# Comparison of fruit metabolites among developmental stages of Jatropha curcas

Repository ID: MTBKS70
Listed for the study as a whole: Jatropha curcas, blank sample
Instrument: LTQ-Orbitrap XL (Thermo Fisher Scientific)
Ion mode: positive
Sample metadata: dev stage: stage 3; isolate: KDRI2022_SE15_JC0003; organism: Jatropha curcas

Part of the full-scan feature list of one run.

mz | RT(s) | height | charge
534.936 | 1983 | 4.9e4 | -
469.353 | 1985 | 5.1e4 | -
235.169 | 1985 | 4.1e4 | -
482.324 | 1987 | 3.3e4 | -
607.265 | 1989 | 7.3e4 | -
431.256 | 1989 | 4.5e4 | -
187.126 | 1991 | 7.9e4 | -
541.949 | 1992 | 3.5e4 | -
449.266 | 1994 | 2.1e5 | 1
235.175 | 1996 | 6.1e4 | -
235.186 | 2005 | 7.2e4 | -
1146.755 | 2005 | 4.5e4 | -
378.045 | 2009 | 3.1e4 | -
235.192 | 2010 | 3.2e4 | -
1120.729 | 2012 | 4.8e4 | -
435.239 | 2016 | 3.7e4 | -
454.224 | 2016 | 3.5e4 | -
535.271 | 2018 | 4.6e4 | -
245.226 | 2018 | 3.0e4 | -
505.214 | 2020 | 8.2e4 | -
891.477 | 2022 | 5.9e4 | -
288.290 | 2022 | 3.0e4 | -
235.176 | 2023 | 6.4e4 | -
435.235 | 2023 | 3.4e4 | -
1027.537 | 2025 | 1.4e5 | 2
870.498 | 2027 | 2.0e5 | -
457.232 | 2029 | 3.1e5 | 1
316.285 | 2031 | 7.8e4 | -
1043.524 | 2031 | 7.4e4 | 1
263.237 | 2031 | 4.8e4 | -
843.454 | 2031 | 4.0e4 | -
1147.757 | 2031 | 3.1e4 | -
378.044 | 2033 | 3.8e4 | -
380.042 | 2033 | 3.3e4 | -
871.501 | 2035 | 5.5e4 | -
415.699 | 2035 | 3.1e4 | -
418.243 | 2036 | 2.3e5 | -
237.102 | 2036 | 1.4e5 | -
489.170 | 2036 | 5.5e4 | -
1132.739 | 2036 | 4.5e4 | -
